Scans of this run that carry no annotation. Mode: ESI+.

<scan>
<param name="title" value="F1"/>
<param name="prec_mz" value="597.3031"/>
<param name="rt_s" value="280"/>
<mz_values>337.2631 338.2669 154.9875 263.2223 98.9557 261.0223 95.0571 172.9997 333.1928 123.0910 335.0614 339.2696 109.0736 81.0389 245.2105 121.0749 107.0578 317.0528</mz_values>
<intensity_values>100 27 16 8 6 5 4 4 4 4 3 3 3 3 3 3 3 2</intensity_values>
</scan>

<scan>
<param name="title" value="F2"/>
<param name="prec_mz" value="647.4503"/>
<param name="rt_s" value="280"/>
<mz_values>335.2091 333.1932 336.2118 334.1959 337.2225 318.2892 379.2122 377.2211</mz_values>
<intensity_values>100 51 21 11 7 4 3 2</intensity_values>
</scan>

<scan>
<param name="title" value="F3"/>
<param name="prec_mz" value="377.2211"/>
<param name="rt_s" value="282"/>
<mz_values>377.2210 118.0235 282.2667 340.2745 310.2622 358.2876 312.2769 294.2664 72.0123 322.2621 223.0775 283.2718 149.1103 341.2753 266.2697 254.2702 107.0575 102.0263</mz_values>
<intensity_values>100 34 16 10 8 8 7 6 6 6 5 5 4 4 3 3 3 3</intensity_values>
</scan>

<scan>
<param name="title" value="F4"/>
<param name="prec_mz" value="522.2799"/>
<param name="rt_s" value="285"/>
<mz_values>337.2633 338.2666 172.9995 154.9877 350.2600 263.2221 98.9557 88.0100 95.0573 106.0220 109.0736 81.0388 123.0904 245.2116 149.1092 121.0749 107.0583 147.0939</mz_values>
<intensity_values>100 26 17 16 14 13 11 10 10 8 6 6 5 4 4 3 3 3</intensity_values>
</scan>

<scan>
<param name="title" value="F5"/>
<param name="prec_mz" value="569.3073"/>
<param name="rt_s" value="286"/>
<mz_values>337.2632 338.2665 154.9876 98.9562 263.2215 172.9995 95.0570 109.0734 81.0386 121.0747 135.0927 339.2707 317.1974 319.2118 149.1099 123.0920 133.0761 245.2129</mz_values>
<intensity_values>100 30 13 11 9 8 8 6 5 5 5 5 4 4 4 4 4 4</intensity_values>
</scan>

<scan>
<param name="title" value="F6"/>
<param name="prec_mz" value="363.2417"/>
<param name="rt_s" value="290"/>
<mz_values>363.2411 361.2258 107.0584 95.0570 93.0403 173.1135 135.0941 159.0944 147.0563 149.0748 81.0393 133.0750 113.0705 121.0734 185.0760 167.0850 189.1461 105.0419</mz_values>
<intensity_values>100 27 16 15 14 10 9 9 8 8 7 7 7 7 7 6 6 6</intensity_values>
</scan>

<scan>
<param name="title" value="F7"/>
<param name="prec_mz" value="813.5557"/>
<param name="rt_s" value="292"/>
<mz_values>271.2283 215.1616 389.2606 272.2309 161.1104 147.0935 189.1441 175.1277 201.1456 163.1265 390.2656 391.2378 149.1090 216.1649 109.0737 177.1436 203.1607 119.0588</mz_values>
<intensity_values>100 34 25 22 19 15 12 10 8 8 7 7 6 6 5 4 4 4</intensity_values>
</scan>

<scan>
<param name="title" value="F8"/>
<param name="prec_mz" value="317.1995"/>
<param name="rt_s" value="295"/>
<mz_values>317.1994 271.1916 187.0918 175.0906 149.0728 189.1079 253.1807 215.1244 147.0938 121.0751 213.1106 201.1092 171.0600 173.1128 199.0942 284.0721 133.0771 159.0945</mz_values>
<intensity_values>100 31 29 29 26 15 10 8 8 7 7 7 6 6 5 5 5 5</intensity_values>
</scan>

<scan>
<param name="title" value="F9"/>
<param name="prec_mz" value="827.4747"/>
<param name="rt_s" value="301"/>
<mz_values>425.2234 520.3576 426.2266 433.2869 521.3578 507.3063 529.3116 786.3851 825.4716 407.2233 528.3294 341.2009 309.0627 508.3065 529.2668 427.2373 381.2505 528.2704</mz_values>
<intensity_values>100 79 33 22 20 19 16 15 15 13 13 13 13 13 12 11 11 10</intensity_values>
</scan>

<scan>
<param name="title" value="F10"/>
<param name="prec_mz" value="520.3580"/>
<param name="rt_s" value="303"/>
<mz_values>433.2864 434.2896 520.3571 417.2908 518.2870 418.2947 260.0405 435.2930</mz_values>
<intensity_values>100 29 20 18 13 6 5 4</intensity_values>
</scan>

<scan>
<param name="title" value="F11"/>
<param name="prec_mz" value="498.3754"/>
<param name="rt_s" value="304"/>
<mz_values>236.1331 498.3753 237.1363 480.3643 144.0778 481.3669 162.0913</mz_values>
<intensity_values>100 37 13 9 4 3 2</intensity_values>
</scan>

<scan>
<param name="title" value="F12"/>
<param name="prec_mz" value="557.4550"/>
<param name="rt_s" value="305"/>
<mz_values>557.4540 119.0593 161.1105 81.0392 317.2360 331.2532 175.1265 95.0569 147.0942 189.1425 93.0407 539.4397 319.2155 137.1079 401.3333 133.0754 291.2194 303.2214</mz_values>
<intensity_values>100 11 10 8 8 7 7 7 7 7 7 7 6 6 6 6 6 6</intensity_values>
</scan>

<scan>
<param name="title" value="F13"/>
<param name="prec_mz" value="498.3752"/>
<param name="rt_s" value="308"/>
<mz_values>236.1328 498.3749 237.1363 480.3643 144.0781 481.3670</mz_values>
<intensity_values>100 71 14 13 6 4</intensity_values>
</scan>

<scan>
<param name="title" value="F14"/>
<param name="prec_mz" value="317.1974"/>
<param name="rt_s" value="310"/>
<mz_values>317.1974 187.0915 109.0726 271.1897 133.0766 95.0551 189.1068 255.1947 149.0714 173.1108 119.0588 147.0927 199.1292 107.0581 145.0793 185.1134 123.0918 159.0946</mz_values>
<intensity_values>100 19 18 14 14 14 14 13 12 12 12 12 12 11 11 10 10 9</intensity_values>
</scan>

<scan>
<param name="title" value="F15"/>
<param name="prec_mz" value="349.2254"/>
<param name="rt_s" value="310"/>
<mz_values>349.2242 147.0958 173.1117 95.0549 119.0590 149.1082 93.0410 285.1714 105.0431 183.0956 135.0934 347.2073 163.0894 123.0918 133.0751 254.1828 109.0725 131.0596</mz_values>
<intensity_values>100 8 8 8 7 7 6 6 5 5 5 5 5 4 4 4 4 4</intensity_values>
</scan>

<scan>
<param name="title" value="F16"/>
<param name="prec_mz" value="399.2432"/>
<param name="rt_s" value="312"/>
<mz_values>199.0538 98.9556 142.9862 101.0683 124.9743 299.1484 83.0554 200.0577 243.0827 300.1516 119.0583 81.0387 95.0575 147.0930 225.0695 121.0766</mz_values>
<intensity_values>100 55 35 27 25 14 11 7 4 4 3 3 3 2 2 2</intensity_values>
</scan>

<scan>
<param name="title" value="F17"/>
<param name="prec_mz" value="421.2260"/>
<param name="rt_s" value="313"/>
<mz_values>421.2263 321.1328 146.9583 221.0378 203.0256 322.1364 141.0649 222.0424 164.9705 140.0099 121.0753 323.1382</mz_values>
<intensity_values>100 73 48 32 11 10 4 2 2 2 2 1</intensity_values>
</scan>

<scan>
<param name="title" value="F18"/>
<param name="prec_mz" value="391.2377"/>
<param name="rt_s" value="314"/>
<mz_values>391.2382 209.0967 375.2945 109.0740 250.1574 249.1485 95.0549 135.0939 337.1958 154.9878 177.1430 195.0965 121.0740 376.3035 248.1411 133.0740 205.1012 303.2008</mz_values>
<intensity_values>100 21 18 10 10 9 8 7 7 6 6 6 6 6 6 6 6 5</intensity_values>
</scan>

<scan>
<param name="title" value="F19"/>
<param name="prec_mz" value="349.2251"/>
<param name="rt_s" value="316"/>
<mz_values>349.2252 209.0962 253.1806 347.2055 235.1156 133.0745 119.0580 211.1285 143.0633 145.0774 135.0919 173.1080 105.0434 308.2477 249.1322 254.1824 159.0938 82.0430</mz_values>
<intensity_values>100 5 5 3 3 2 2 2 1 1 1 1 1 1 1 1 1 1</intensity_values>
</scan>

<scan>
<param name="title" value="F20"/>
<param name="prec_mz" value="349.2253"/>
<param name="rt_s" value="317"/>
<mz_values>349.2238 81.0398 109.0717 253.1767 145.0788 121.0754 347.2046 173.1120 141.0678 183.0970 105.0429 157.0790 209.0988 264.1370 137.0714 159.0949 93.0407 141.0979</mz_values>
<intensity_values>100 6 4 4 4 4 3 3 3 3 3 3 2 2 2 2 2 2</intensity_values>
</scan>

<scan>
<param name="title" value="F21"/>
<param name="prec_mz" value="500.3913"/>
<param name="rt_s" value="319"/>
<mz_values>236.1330 500.3907 237.1362 482.3792 337.1948 498.3735 144.0782 483.3809 319.1812 162.0908</mz_values>
<intensity_values>100 43 12 10 6 5 4 3 3 2</intensity_values>
</scan>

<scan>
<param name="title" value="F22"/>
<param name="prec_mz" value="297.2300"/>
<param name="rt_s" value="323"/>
<mz_values>183.1176 169.1374 95.0565 251.2216 109.0735 81.0391 184.1209 121.0754 93.0408 141.1033 135.0922 97.0723 67.0221 113.0323 107.0591 79.0227 151.1249 170.1417</mz_values>
<intensity_values>100 27 20 13 12 10 9 6 6 4 4 3 3 3 3 3 2 2</intensity_values>
</scan>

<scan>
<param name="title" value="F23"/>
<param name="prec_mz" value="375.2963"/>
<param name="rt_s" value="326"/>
<mz_values>375.2957 249.1481 250.1551 235.1316 251.1629 209.1144 223.1308 157.0789 195.0986 211.1294 208.1055 373.2248 207.0989 222.1221 234.1236 210.1186 221.1149 197.1125</mz_values>
<intensity_values>100 68 67 44 38 36 28 26 22 15 12 12 12 11 11 10 10 10</intensity_values>
</scan>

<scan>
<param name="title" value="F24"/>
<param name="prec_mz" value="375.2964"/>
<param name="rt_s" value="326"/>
<mz_values>375.2964 250.1563 249.1487 235.1320 251.1617 209.1145 157.0792 223.1322 195.0972 234.1246 221.1158 208.1059 211.1305 207.0976 197.1129 236.1362 69.0367 196.1060</mz_values>
<intensity_values>100 91 73 69 55 49 40 39 37 20 19 19 19 15 15 14 13 13</intensity_values>
</scan>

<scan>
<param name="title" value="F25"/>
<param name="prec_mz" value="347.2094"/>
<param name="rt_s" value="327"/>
<mz_values>347.2085 345.1912 233.0653 330.0642 327.0804 261.0607 145.0776 109.0739 237.0935 315.0371 121.0755 81.0402 119.0585 135.0928 215.0523 309.0678 147.0898 281.0686</mz_values>
<intensity_values>100 28 24 18 17 16 15 14 13 12 11 11 11 10 10 10 7 7</intensity_values>
</scan>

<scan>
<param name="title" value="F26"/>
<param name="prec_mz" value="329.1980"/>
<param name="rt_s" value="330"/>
<mz_values>187.0916 329.1977 327.2189 213.1091 171.0593 269.1755 188.0943 227.1255 199.0930 214.1124 145.0423 228.1280 109.0383 171.0939 95.0576 129.0450 107.0577 209.1160</mz_values>
<intensity_values>100 55 47 26 22 13 12 12 11 5 5 4 4 4 4 4 4 4</intensity_values>
</scan>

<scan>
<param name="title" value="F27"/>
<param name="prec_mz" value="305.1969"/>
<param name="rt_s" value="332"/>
<mz_values>305.1965 147.0950 131.0600 145.0767 149.0701 121.0753 107.0572 121.0406 95.0565 173.1127 105.0424 137.0717 133.0766 171.1010 125.0696 119.0604 91.0224 187.1191</mz_values>
<intensity_values>100 15 14 10 10 9 9 9 8 8 7 7 7 6 6 6 6 6</intensity_values>
</scan>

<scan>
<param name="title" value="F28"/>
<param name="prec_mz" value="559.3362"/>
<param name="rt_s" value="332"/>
<mz_values>210.0206 242.0504 557.3547 142.0254 135.0931 149.1102 109.0729 305.1935 81.0394 123.0907 133.0618 114.0271 287.0753 177.1436 121.0741 196.0440 511.3518 95.0557</mz_values>
<intensity_values>100 91 56 52 50 46 45 43 42 40 34 31 30 29 28 27 26 26</intensity_values>
</scan>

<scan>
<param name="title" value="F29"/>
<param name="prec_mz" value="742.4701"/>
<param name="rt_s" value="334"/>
<mz_values>441.2567 321.2290 442.2596 446.2612 323.1885 347.2139 322.2310 162.0008 109.0744 613.4193 739.4771 447.2792 667.4269 742.4676 740.4820 263.2191 355.2090 433.0560</mz_values>
<intensity_values>100 99 45 36 34 33 33 32 25 24 22 21 21 20 18 17 17 17</intensity_values>
</scan>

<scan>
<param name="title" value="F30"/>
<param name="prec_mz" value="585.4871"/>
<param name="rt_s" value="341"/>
<mz_values>585.4865 539.3444 175.1280 119.0595 145.0772 553.4611 105.0415 95.0561 159.0938 161.1105 147.0932 121.0741 109.0734 93.0410 215.1620 107.0582 135.0921 189.1438</mz_values>
<intensity_values>100 17 17 16 14 14 14 13 12 12 10 10 9 9 9 9 8 8</intensity_values>
</scan>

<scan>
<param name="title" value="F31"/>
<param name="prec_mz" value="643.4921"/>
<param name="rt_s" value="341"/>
<mz_values>333.2294 334.2331 335.2357</mz_values>
<intensity_values>100 24 2</intensity_values>
</scan>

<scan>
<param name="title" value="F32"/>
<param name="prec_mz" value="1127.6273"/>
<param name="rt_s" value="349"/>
<mz_values>203.0846 540.2612 204.0872 1124.5879 1125.6965 856.4191 1125.6346 427.1745 968.5108 742.3292 428.2473 630.3445 373.2088 718.4113 541.2645 1127.6266 743.4352 969.5066</mz_values>
<intensity_values>100 41 18 17 15 15 14 14 12 11 10 10 10 10 9 9 9 9</intensity_values>
</scan>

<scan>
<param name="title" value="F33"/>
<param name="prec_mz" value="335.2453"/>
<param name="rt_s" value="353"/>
<mz_values>335.2448 157.0805 185.1143 311.1757 161.1096 95.0571 333.2319 159.0940 219.1929 318.1981 333.1994</mz_values>
<intensity_values>100 12 10 8 7 7 6 6 6 6 5</intensity_values>
</scan>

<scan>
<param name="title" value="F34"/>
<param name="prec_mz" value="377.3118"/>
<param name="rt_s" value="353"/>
<mz_values>157.0787 377.3115 159.0943 158.0822 149.1092 107.0582 197.1125 375.2960 251.1641 252.1716 142.0539 171.0956 160.0981 253.1781 195.0975 183.0959 211.1289 121.0753</mz_values>
<intensity_values>100 56 50 13 12 9 7 7 7 7 6 6 6 5 5 5 5 5</intensity_values>
</scan>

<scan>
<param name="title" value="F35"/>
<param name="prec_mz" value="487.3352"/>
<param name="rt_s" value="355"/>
<mz_values>487.3350 319.2128 469.3244 485.3172 470.3280 320.2163 301.2036 375.2046 471.3355 302.2075 135.0934 233.0460 94.9953 253.1766 269.0612 105.0411 209.0969 149.1100</mz_values>
<intensity_values>100 17 14 7 5 3 2 1 1 1 1 1 1 1 1 1 1 1</intensity_values>
</scan>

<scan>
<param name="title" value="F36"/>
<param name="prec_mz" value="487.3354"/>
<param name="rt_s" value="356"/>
<mz_values>485.3194 487.3339 469.3241 359.2463 319.2136 470.3274 449.2951 447.2813 214.0288</mz_values>
<intensity_values>100 68 11 10 6 3 2 2 2</intensity_values>
</scan>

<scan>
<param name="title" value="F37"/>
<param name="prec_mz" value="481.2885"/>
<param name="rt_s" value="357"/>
<mz_values>481.2876 355.2157 356.2188 359.2487 214.0306 373.2264 222.0603 479.3089 357.2197 479.3491 462.2932 109.0736</mz_values>
<intensity_values>100 49 14 4 3 2 2 2 1 1 1 1</intensity_values>
</scan>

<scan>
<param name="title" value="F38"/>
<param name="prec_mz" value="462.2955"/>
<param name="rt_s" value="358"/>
<mz_values>204.0470 283.1051 176.0500 218.0635 284.1154 462.2944 81.0389 270.0986 205.0513 95.0574 244.0814 206.0630 258.0993 149.1093 109.0734 135.0927 315.2221 121.0752</mz_values>
<intensity_values>100 16 14 14 14 14 13 13 12 10 9 9 9 9 9 8 7 7</intensity_values>
</scan>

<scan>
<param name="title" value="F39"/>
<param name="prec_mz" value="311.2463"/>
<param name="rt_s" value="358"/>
<mz_values>183.1178 169.1375 95.0562 109.0738 141.1033 251.2221 81.0386 121.0748 93.0409 184.1209 261.2048 123.0912 139.0891 123.0549 107.0579 151.1228 233.2093 135.0931</mz_values>
<intensity_values>100 29 23 17 14 13 12 11 7 6 5 5 5 4 4 4 3 3</intensity_values>
</scan>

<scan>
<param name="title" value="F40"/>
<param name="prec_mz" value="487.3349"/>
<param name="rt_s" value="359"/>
<mz_values>214.0293 487.3352 447.2828 226.0300 484.2803 279.0744 485.3062 448.2868 135.0919 133.0747 469.3198 339.1861 145.0779 240.0464 280.0793 317.1994 333.2296 173.1112</mz_values>
<intensity_values>100 76 61 52 43 29 21 19 16 14 12 11 10 10 10 9 9 8</intensity_values>
</scan>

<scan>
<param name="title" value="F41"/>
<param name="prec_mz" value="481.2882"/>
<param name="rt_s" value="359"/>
<mz_values>481.2873 355.2148 214.0312 356.2173 226.0298 479.2998 224.0361 479.3463 478.3473 279.0720 479.2122 333.2333 373.2253 135.0921 147.0927 159.0941 107.0566 478.2903</mz_values>
<intensity_values>100 44 18 10 9 9 6 5 5 5 5 4 4 3 3 3 3 3</intensity_values>
</scan>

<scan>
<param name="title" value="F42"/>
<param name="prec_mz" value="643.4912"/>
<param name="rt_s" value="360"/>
<mz_values>333.2292 334.2335 641.3765 373.1270 109.0748 345.1866 640.3956 543.3696 640.4628 337.1636 258.0587 335.2080 140.0441 385.1273 431.4164 375.1357 627.3304 123.0902</mz_values>
<intensity_values>100 23 13 12 7 5 5 5 5 5 4 4 4 4 4 3 3 3</intensity_values>
</scan>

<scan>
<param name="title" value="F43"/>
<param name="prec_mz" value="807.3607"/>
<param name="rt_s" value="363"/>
<mz_values>807.3605 359.1368 471.1938 247.0784 451.3125 583.2500 379.2731 695.3049 453.3268 360.1403 135.0169 472.1982 452.3163 584.2526 696.3080 248.0819 447.2435 380.2751</mz_values>
<intensity_values>100 71 51 51 32 26 20 18 17 15 14 13 9 9 8 7 6 5</intensity_values>
</scan>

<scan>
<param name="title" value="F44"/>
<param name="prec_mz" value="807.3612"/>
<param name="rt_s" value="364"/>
<mz_values>359.1371 247.0784 471.1942 807.3609 135.0173 360.1399 583.2514 453.3278 472.1987 379.2747 695.3052 248.0820 584.2512 451.3148 454.3312 447.2459 696.3133 452.3183</mz_values>
<intensity_values>100 93 47 46 29 20 19 17 16 13 11 10 9 7 6 6 4 4</intensity_values>
</scan>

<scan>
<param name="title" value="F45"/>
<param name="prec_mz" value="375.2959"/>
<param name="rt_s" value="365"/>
<mz_values>375.2951 249.1491 250.1547 235.1313 251.1619 157.0777 236.1367 223.1287 209.1111 211.1281 196.1036 195.0966 208.1062 234.1254 194.0904 207.0977 183.0985 95.0564</mz_values>
<intensity_values>100 60 51 40 30 29 15 14 13 13 12 12 12 12 12 12 9 9</intensity_values>
</scan>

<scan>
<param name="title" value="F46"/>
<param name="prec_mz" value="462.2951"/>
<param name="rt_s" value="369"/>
<mz_values>204.0471 283.1051 218.0643 205.0500 176.0498 284.1155 270.0984 462.2950 206.0600 121.0762 81.0396 95.0558 282.0988 107.0582 338.1654 244.0818 258.0958 192.0456</mz_values>
<intensity_values>100 17 16 16 14 14 14 12 12 11 11 10 10 9 7 7 7 7</intensity_values>
</scan>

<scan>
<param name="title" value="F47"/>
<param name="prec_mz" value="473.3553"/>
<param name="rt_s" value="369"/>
<mz_values>473.3542 471.3369 249.1275 409.3166 81.0395 121.0761 149.1096 431.2875 203.1617 133.0744 145.0749 410.3076 327.2527 470.2986 169.0763 161.0360 319.2125 285.1739</mz_values>
<intensity_values>100 51 13 11 11 10 9 8 8 8 7 7 7 7 6 6 5 5</intensity_values>
</scan>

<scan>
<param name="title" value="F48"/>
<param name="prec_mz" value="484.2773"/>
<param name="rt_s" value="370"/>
<mz_values>214.0297 484.2778 226.0307 215.0334 240.0478 359.2494 481.3198 279.0740 280.0843 404.2093 227.0409 147.0907 202.0864 409.3067 119.0567 219.1167 131.0604 315.2195</mz_values>
<intensity_values>100 60 56 15 14 10 10 10 10 8 7 7 6 6 5 5 5 5</intensity_values>
</scan>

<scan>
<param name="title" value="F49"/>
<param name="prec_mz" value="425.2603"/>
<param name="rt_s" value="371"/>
<mz_values>425.2597 396.3051 95.0550 133.0753 109.0734 135.0934 159.0941 327.2221 147.0935 173.1115 169.0288 123.0932 140.0442 393.2304 233.0615 193.0641 268.1690 81.0384</mz_values>
<intensity_values>100 14 11 11 10 10 10 9 7 7 6 6 6 6 6 6 6 5</intensity_values>
</scan>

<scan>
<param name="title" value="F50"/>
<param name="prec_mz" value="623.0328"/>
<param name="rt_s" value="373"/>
<mz_values>623.0319 540.0026 477.9848 558.0145 393.9643 475.9903 413.9712 455.9807 541.0073 415.9650 331.9418 457.9835 289.9303 353.9458</mz_values>
<intensity_values>100 73 26 20 17 14 13 11 9 9 7 5 5 4</intensity_values>
</scan>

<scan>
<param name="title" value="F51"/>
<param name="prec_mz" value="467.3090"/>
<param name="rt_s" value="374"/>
<mz_values>467.3078 464.2797 465.2862 359.2444 131.0221 356.2169 360.2502 355.2165 151.0898 95.0580 361.2500 133.0756 109.0736 357.2228</mz_values>
<intensity_values>100 12 7 7 4 3 2 2 1 1 1 1 1 1</intensity_values>
</scan>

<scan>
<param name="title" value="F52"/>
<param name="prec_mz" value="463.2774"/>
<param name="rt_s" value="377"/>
<mz_values>463.2768 355.2150 356.2185 131.0213 177.0327 145.0031 357.2138 119.0593</mz_values>
<intensity_values>100 39 9 1 1 1 1 1</intensity_values>
</scan>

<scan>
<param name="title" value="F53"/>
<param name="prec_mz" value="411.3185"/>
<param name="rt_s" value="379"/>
<mz_values>173.0753 191.0878 175.0912 174.0787 393.3077 192.0912 411.3184 213.1090 215.1247 145.0770 394.3120 391.2892 323.2284 81.0393 187.0932 195.0968 123.0924 267.1577</mz_values>
<intensity_values>100 82 26 15 15 13 12 10 9 8 6 5 5 5 4 4 4 4</intensity_values>
</scan>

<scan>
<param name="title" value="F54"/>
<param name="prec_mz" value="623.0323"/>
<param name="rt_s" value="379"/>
<mz_values>623.0313 540.0034 558.0137 477.9849 393.9632 475.9894 455.9871 413.9720 415.9664 541.0078 331.9422 457.9777 621.4545 351.9492 311.9330</mz_values>
<intensity_values>100 81 31 26 16 14 11 10 9 8 6 5 4 4 4</intensity_values>
</scan>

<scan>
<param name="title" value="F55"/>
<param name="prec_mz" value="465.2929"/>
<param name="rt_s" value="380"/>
<mz_values>465.2920 357.2311 358.2347 463.2811 131.0208 359.2467 355.2174 135.0906 121.0748 133.0761 151.0881 144.0658 187.0554 375.2357 259.1140 137.0337</mz_values>
<intensity_values>100 23 4 3 2 1 1 1 1 1 1 1 1 1 1 1</intensity_values>
</scan>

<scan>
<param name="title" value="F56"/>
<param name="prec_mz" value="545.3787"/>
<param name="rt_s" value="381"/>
<mz_values>545.3773 147.0205 207.0114 104.0781 543.3430 118.0599 149.1097 81.0383 240.0734 148.0221 237.0964 258.0871 82.0425 121.0751 286.0671 239.0439 291.0276 276.0850</mz_values>
<intensity_values>100 42 13 12 11 9 9 8 7 7 7 6 6 6 6 6 6 5</intensity_values>
</scan>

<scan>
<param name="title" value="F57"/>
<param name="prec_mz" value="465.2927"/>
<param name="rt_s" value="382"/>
<mz_values>465.2928 357.2304 358.2346 463.2788 225.0283 131.0230 184.9612 359.2421 145.0762 375.2478 223.0778 149.1086 445.2856</mz_values>
<intensity_values>100 32 7 3 1 1 1 1 1 1 1 1 1</intensity_values>
</scan>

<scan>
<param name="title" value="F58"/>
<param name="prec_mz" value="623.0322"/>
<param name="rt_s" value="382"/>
<mz_values>623.0323 540.0023 477.9856 558.0154 455.9822 393.9638 475.9897 415.9651 413.9707 331.9462 541.0100 351.9475 457.9773 391.9677</mz_values>
<intensity_values>100 79 35 22 15 13 13 11 11 7 7 6 4 4</intensity_values>
</scan>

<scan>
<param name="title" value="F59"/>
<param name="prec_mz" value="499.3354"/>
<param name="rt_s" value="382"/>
<mz_values>496.3081 499.3330 497.3147 236.1326 356.2196 359.2479 355.2174 319.2183 357.2313 317.2376 483.3387 464.3697 140.0429 123.0905 428.2124 113.0667 381.1059 136.9998</mz_values>
<intensity_values>100 70 32 15 11 9 6 4 4 3 3 2 2 2 2 2 2 2</intensity_values>
</scan>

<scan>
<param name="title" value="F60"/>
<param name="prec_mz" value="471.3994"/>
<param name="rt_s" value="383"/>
<mz_values>469.3243 437.3310 149.1099 315.2183 361.2599 438.3342 135.0931 95.0578 131.0226 121.0752 145.0795 173.0770 157.0795 185.1124 107.0556 81.0396 191.0899 219.1925</mz_values>
<intensity_values>100 26 11 9 9 8 6 6 6 5 5 4 4 3 3 3 3 3</intensity_values>
</scan>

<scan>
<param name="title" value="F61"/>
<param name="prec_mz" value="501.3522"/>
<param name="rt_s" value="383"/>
<mz_values>501.3515 499.3370 319.2126 236.1349 359.2415 389.2286 163.0531 403.1912 498.3782 205.1018 301.1983 321.2267 498.3191 320.2185 237.0896 235.8911 215.1633 237.1352</mz_values>
<intensity_values>100 28 9 4 4 2 2 1 1 1 1 1 1 1 1 1 1 1</intensity_values>
</scan>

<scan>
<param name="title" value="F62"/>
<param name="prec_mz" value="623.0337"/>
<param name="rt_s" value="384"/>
<mz_values>623.0317 540.0038 558.0140 477.9867 455.9832 475.9918 393.9630 331.9435 541.0081 415.9678 413.9694 351.9526 457.9810 478.9830 289.9304 292.9092 395.9605</mz_values>
<intensity_values>100 82 25 25 15 14 14 10 10 10 10 6 5 4 4 4 4</intensity_values>
</scan>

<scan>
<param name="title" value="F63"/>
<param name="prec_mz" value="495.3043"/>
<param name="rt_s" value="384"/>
<mz_values>495.3045 355.2143 236.1326 356.2179 493.3187 109.0732 151.0885 133.0773 357.2285 337.2630 107.0598 359.2428 201.1429 177.1422 279.2147 480.3593 163.0516 105.0430</mz_values>
<intensity_values>100 44 10 10 10 9 7 7 6 6 5 5 4 4 3 3 3 3</intensity_values>
</scan>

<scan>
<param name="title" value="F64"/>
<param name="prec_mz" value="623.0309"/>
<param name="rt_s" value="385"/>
<mz_values>623.0322 540.0037 477.9857 393.9644 558.0156 475.9904 455.9817 415.9657 331.9438 413.9674 541.0064 457.9767 353.9457 351.9499</mz_values>
<intensity_values>100 88 37 23 22 17 17 13 12 11 9 5 5 5</intensity_values>
</scan>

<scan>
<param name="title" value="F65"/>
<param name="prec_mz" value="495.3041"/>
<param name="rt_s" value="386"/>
<mz_values>495.3048 355.2155 356.2171 133.0766 357.2307 493.3240 236.1322 109.0728 373.2242 151.0914 193.1068 492.3129 293.1288 123.0894 81.0411 433.2075 105.0433 159.0952</mz_values>
<intensity_values>100 75 19 10 9 9 8 5 4 4 4 4 3 3 3 3 3 3</intensity_values>
</scan>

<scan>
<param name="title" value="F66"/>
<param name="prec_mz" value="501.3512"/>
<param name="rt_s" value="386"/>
<mz_values>501.3507 202.0305 401.2158 236.1331 499.3341 498.3751 498.3302 499.3777 209.0597 319.2137 109.0721 176.0495 329.2327 469.3277 457.2899 237.1339 81.0393 470.3249</mz_values>
<intensity_values>100 27 26 26 24 20 18 17 13 12 11 8 7 6 6 6 6 6</intensity_values>
</scan>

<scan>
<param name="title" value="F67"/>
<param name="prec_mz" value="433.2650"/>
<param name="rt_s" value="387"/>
<mz_values>433.2670 337.2593 175.0174 154.9873 95.0582 263.2219 81.0376 199.1325 163.0130 121.0743 172.9962 98.9563 253.1809 160.9597 431.2540</mz_values>
<intensity_values>100 18 10 10 7 7 6 6 6 6 6 5 5 5 5</intensity_values>
</scan>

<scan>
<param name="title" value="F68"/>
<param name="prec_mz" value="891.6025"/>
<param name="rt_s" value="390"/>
<mz_values>891.6021 449.2956 889.4998 741.4546 575.5023 762.5132 163.1296 451.3043 889.5956 742.4437 888.6375 576.5052 463.3156 888.5535 449.3328 599.5264 283.0088 184.0526</mz_values>
<intensity_values>100 3 2 2 2 2 1 1 1 1 1 1 1 1 1 1 1 1</intensity_values>
</scan>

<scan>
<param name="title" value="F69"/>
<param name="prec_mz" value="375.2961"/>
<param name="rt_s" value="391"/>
<mz_values>375.2970 159.0946 157.0780 250.1548 249.1470 235.1313 79.0241 149.1102 209.1149 234.1251 183.0967 142.0516 69.0371 197.1125 251.1576 253.1803 223.1325 158.0812</mz_values>
<intensity_values>100 75 66 41 40 13 13 13 11 11 10 10 10 8 8 8 8 8</intensity_values>
</scan>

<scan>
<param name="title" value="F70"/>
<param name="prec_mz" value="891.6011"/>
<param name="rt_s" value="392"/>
<mz_values>891.5992 437.1890 465.3337 741.4556 453.3233 283.0055 889.5704 889.6316 575.4943 597.4917 762.5320 184.0579 481.3273 147.0205 431.1651 503.3777 209.0608 121.0751</mz_values>
<intensity_values>100 3 2 2 2 2 2 2 2 2 1 1 1 1 1 1 1 1</intensity_values>
</scan>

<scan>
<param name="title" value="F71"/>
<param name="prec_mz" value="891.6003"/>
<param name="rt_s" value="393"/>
<mz_values>891.5986 463.2833 451.3114 465.3240 741.4466 889.6171 575.5040 597.4938 889.5375 431.1551 452.3164 283.0035 718.4866 175.0355 437.1834 503.3739 427.3140 184.0550</mz_values>
<intensity_values>100 4 3 3 3 2 2 2 2 2 2 2 2 2 2 2 1 1</intensity_values>
</scan>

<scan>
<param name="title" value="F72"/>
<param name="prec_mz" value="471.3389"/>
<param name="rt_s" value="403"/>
<mz_values>471.3386 172.0946 170.9954 175.0380 105.0428 285.1153 339.1585 280.0720</mz_values>
<intensity_values>100 10 3 3 3 3 3 3</intensity_values>
</scan>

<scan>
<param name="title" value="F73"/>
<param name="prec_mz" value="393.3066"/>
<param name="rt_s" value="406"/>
<mz_values>149.0004 209.1142 267.1597 249.1459 241.1424 157.0773 305.2139 227.1257 221.1142 197.1115 213.1097 223.1335 237.1445 150.0042 81.0391 195.0945 181.0786 133.0768</mz_values>
<intensity_values>100 29 21 19 16 15 15 15 13 13 12 12 12 10 10 10 9 8</intensity_values>
</scan>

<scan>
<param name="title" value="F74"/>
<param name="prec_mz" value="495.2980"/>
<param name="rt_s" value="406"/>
<mz_values>495.2959 493.3250 464.2809 463.2757 238.0692 236.1341 493.2320 337.2639 175.0342 123.0547 353.2409 298.1608 363.1824 270.1356 279.0714</mz_values>
<intensity_values>100 10 3 2 2 2 2 1 1 1 1 1 1 1 1</intensity_values>
</scan>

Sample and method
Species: Suillus umbonatus
Instrument: impact HD
Run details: extract: methanol; setting: wild collected, mushroom festival, rural; material: mushroom fruiting body tissue
Title: Mount Pisgah Mushrooms 2019 Samples
Tags: Mushrooms, Mount Pisgah
Accession: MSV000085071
